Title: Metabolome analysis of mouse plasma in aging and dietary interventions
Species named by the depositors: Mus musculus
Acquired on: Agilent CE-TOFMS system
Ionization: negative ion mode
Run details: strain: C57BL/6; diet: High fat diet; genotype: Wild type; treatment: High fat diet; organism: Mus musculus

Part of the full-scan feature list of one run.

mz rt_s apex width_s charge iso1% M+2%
77.995 1638 3.1e3 10 - - -
118.933 1638 2.0e3 15 - - -
121.579 1638 1.8e3 5 - - -
60.600 1638 3.6e3 5 - - -
123.989 1638 2.0e3 11 - - -
682.020 1638 1.7e3 5 1 58 -
60.459 1639 4.5e3 6 - - -
60.944 1639 2.5e3 7 - - -
61.190 1639 2.4e3 6 - - -
94.990 1639 1.4e3 5 - - -
118.704 1640 1.9e3 3 - - -
122.047 1640 2.6e3 6 - - -
118.400 1640 1.9e3 6 - - -
61.938 1640 1.3e3 7 - - -
58.776 1641 4.1e3 6 - - -
61.217 1641 2.3e3 6 - - -
121.394 1641 2.1e3 3 - - -
120.491 1642 4.1e3 5 - - -
106.021 1642 1.5e3 16 - - -
120.280 1643 5.5e3 6 - - -
60.324 1643 5.1e3 7 - - -
118.831 1643 1.7e3 8 - - -
77.023 1644 2.2e3 23 - - -
60.121 1644 9.0e3 5 - - -
60.247 1644 5.9e3 11 - - -
118.160 1644 1.9e3 6 - - -
120.715 1645 3.3e3 11 - - -
92.565 1645 1.4e3 9 - - -
60.374 1646 4.9e3 4 - - -
61.245 1646 2.2e3 8 - - -
118.901 1646 1.7e3 11 - - -
119.988 1647 6.5e3 6 - - -
60.954 1647 2.5e3 6 - - -
294.981 1647 1.4e3 70 - - -
120.242 1648 6.0e3 4 - - -
60.636 1648 3.3e3 5 - - -
77.999 1648 2.7e3 5 - - -
137.047 1648 1.8e3 37 - - -
61.481 1648 1.7e3 4 - - -
124.039 1648 1.5e3 7 - - -
60.537 1648 4.0e3 5 - - -
123.993 1648 2.0e3 7 - - -
121.932 1648 1.5e3 9 - - -
58.972 1649 4.4e3 5 - - -
60.736 1649 3.0e3 6 - - -
60.799 1649 3.0e3 5 - - -
92.247 1650 3.1e3 7 - - -
118.869 1650 1.6e3 10 - - -
194.989 1650 1.6e3 7 - - -
60.238 1651 6.0e3 5 - - -
60.400 1651 4.7e3 5 - - -
58.967 1651 4.4e3 5 - - -
118.818 1651 1.6e3 5 - - -
137.043 1651 1.5e3 3 - - -
92.162 1652 6.9e3 7 - - -
61.135 1652 2.8e3 11 - - -
121.458 1652 1.9e3 6 - - -
60.292 1653 5.4e3 5 - - -
121.342 1653 2.0e3 6 - - -
118.004 1653 1.8e3 5 - - -
682.026 1653 1.8e3 18 - - -
120.881 1654 2.6e3 7 - - -
58.502 1654 2.6e3 5 - - -
61.746 1654 1.5e3 5 - - -
91.036 1654 1.9e3 7 - - -
121.778 1654 1.5e3 5 - - -
92.190 1655 4.0e3 7 - - -
92.504 1655 1.7e3 8 - - -
60.428 1656 4.4e3 5 - - -
77.995 1656 2.7e3 8 - - -
58.820 1656 4.2e3 7 - - -
118.933 1656 1.8e3 9 - - -
121.875 1656 1.4e3 5 - - -
118.964 1657 1.7e3 6 - - -
123.992 1657 1.7e3 11 - - -
194.984 1657 1.4e3 3 - - -
122.037 1658 2.7e3 7 - - -
121.361 1659 2.2e3 7 - - -
121.316 1659 2.2e3 6 - - -
60.166 1660 7.0e3 12 - - -
60.261 1660 5.7e3 7 - - -
60.954 1660 2.5e3 10 - - -
61.545 1660 1.7e3 4 - - -
77.996 1661 3.3e3 14 - - -
77.999 1662 2.7e3 6 - - -
60.283 1664 5.8e3 6 - - -
61.213 1664 2.3e3 5 - - -
118.223 1664 2.0e3 5 - - -
61.682 1666 1.6e3 4 - - -
121.611 1666 1.6e3 7 - - -
61.778 1666 1.5e3 7 - - -
58.941 1667 4.6e3 4 - - -
118.927 1667 1.7e3 6 - - -
60.758 1668 3.1e3 8 - - -
118.628 1668 1.8e3 4 - - -
144.991 1668 1.5e3 5 - - -
58.544 1668 3.3e3 4 - - -
58.972 1670 4.4e3 11 - - -
60.112 1670 8.8e3 3 - - -
58.869 1671 4.2e3 6 - - -
89.028 1671 1.3e3 6 - - -
60.256 1672 5.8e3 7 - - -
60.356 1672 5.0e3 8 - - -
58.589 1672 3.3e3 6 - - -
61.235 1673 2.3e3 9 - - -
61.847 1673 1.4e3 5 - - -
61.719 1674 1.7e3 5 - - -
61.537 1674 1.8e3 5 - - -
91.035 1674 1.7e3 11 - - -
121.656 1674 1.7e3 5 - - -
60.582 1675 3.6e3 5 - - -
60.922 1675 2.6e3 6 - - -
120.248 1676 5.9e3 7 - - -
58.607 1676 3.8e3 4 - - -
